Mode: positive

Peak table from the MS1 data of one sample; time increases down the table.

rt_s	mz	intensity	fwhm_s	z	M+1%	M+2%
3	195.956	4.6e3	2	-	-	-
3	185.558	4.0e3	2	-	-	-
3	216.086	3.7e3	6	-	-	-
4	274.965	4.3e3	3	-	-	-
5	220.023	6.7e3	2	-	-	-
5	195.959	4.8e3	3	-	-	-
5	231.904	6.0e3	4	-	-	-
5	271.913	4.1e3	11	-	-	-
7	215.092	8.0e3	3	-	-	-
7	279.089	8.4e3	2	-	-	-
7	177.948	8.4e3	14	-	-	-
8	215.089	7.6e3	5	-	-	-
8	230.886	4.2e3	3	-	-	-
9	144.998	4.8e3	12	-	-	-
10	185.559	4.1e3	6	-	-	-
10	279.092	7.9e3	4	-	-	-
11	129.977	4.3e3	2	-	-	-
11	218.971	5.4e3	4	-	-	-
11	241.976	4.0e3	3	-	-	-
12	274.965	4.4e3	6	-	-	-
12	239.966	4.4e3	3	-	-	-
13	216.086	3.8e3	4	-	-	-
13	273.951	1.5e4	3	-	-	-
13	215.092	8.2e3	8	-	-	-
14	231.907	6.4e3	5	-	-	-
14	195.957	4.9e3	11	-	-	-
14	239.962	4.8e3	5	-	-	-
15	290.944	9.3e3	12	-	-	-
16	232.924	6.6e3	5	-	-	-
16	273.955	1.6e4	3	-	-	-
16	220.020	7.3e3	12	-	-	-
16	272.933	5.7e3	2	-	-	-
16	218.971	4.8e3	2	-	-	-
16	273.951	1.6e4	4	-	-	-
16	231.904	6.2e3	3	-	-	-
16	271.916	3.9e3	3	-	-	-
16	295.117	1.2e4	2	-	-	-
16	297.114	8.1e3	2	-	-	-
16	185.021	6.9e3	2	-	-	-
16	185.559	3.9e3	2	-	-	-
17	265.143	2.0e4	2	-	-	-
17	204.223	9.7e3	2	-	-	-
17	267.143	8.4e3	2	-	-	-
17	289.927	5.4e3	14	-	-	-
17	305.148	7.5e3	2	-	-	-
17	259.140	5.3e3	2	-	-	-
17	208.086	4.3e3	2	-	-	-
18	215.221	8.4e3	2	-	-	-
18	168.022	9.0e3	2	-	-	-
18	204.043	7.7e3	1	-	-	-
18	186.033	6.5e3	2	-	-	-
18	169.044	2.4e4	2	-	-	-
18	257.975	2.4e4	2	-	-	-
18	95.057	2.4e4	2	-	-	-
18	239.966	2.2e4	2	-	-	-
18	198.938	2.1e4	2	-	-	-
18	301.035	2.1e4	1	1	34	-
18	146.026	1.7e4	2	-	-	-
18	255.938	1.5e4	2	-	-	-
18	126.099	1.4e4	2	-	-	-
18	126.995	1.1e4	2	-	-	-
18	323.090	1.0e4	2	1	27	-
18	258.982	9.6e3	2	-	-	-
18	168.563	9.1e3	2	-	-	-
18	341.101	8.2e3	2	-	-	-
18	200.971	7.3e3	1	-	-	-
18	159.557	6.6e3	2	-	-	-
18	73.530	6.2e3	2	-	-	-
18	256.951	5.4e3	2	-	-	-
18	83.012	5.0e3	2	-	-	-
18	275.987	4.8e3	2	-	-	-
18	177.568	4.8e3	1	-	-	-
19	109.074	1.8e4	2	-	-	-
19	216.947	8.1e3	2	-	-	-
19	84.078	1.9e4	1	-	-	-
19	171.147	1.2e4	3	-	-	-
19	262.140	4.8e3	1	-	-	-
19	298.186	4.1e3	2	-	-	-
19	322.864	2.5e4	1	-	-	-
19	236.067	1.6e4	2	-	-	-
19	337.006	1.5e4	1	-	-	-
19	321.867	1.1e4	1	-	-	-
19	572.917	8.5e3	1	-	-	-
19	440.867	6.8e3	1	-	-	-
19	524.833	5.3e3	1	-	-	-
19	139.911	4.6e3	1	-	-	-
20	188.172	2.7e4	2	-	-	-
20	594.912	2.0e4	1	-	-	-
20	610.887	1.9e4	1	-	-	-
20	472.816	1.6e4	1	-	-	-
20	456.841	1.2e4	1	1	19	-
20	578.937	1.1e4	1	-	-	-
20	556.777	9.4e3	1	-	-	-
20	376.972	9.3e3	1	-	-	-
20	388.855	8.5e3	1	-	-	-
20	189.158	8.4e3	2	-	-	-
20	540.806	8.0e3	1	1	37	-
20	404.831	7.7e3	1	-	-	-
20	624.767	6.8e3	1	-	-	-
20	474.815	5.7e3	1	-	-	-
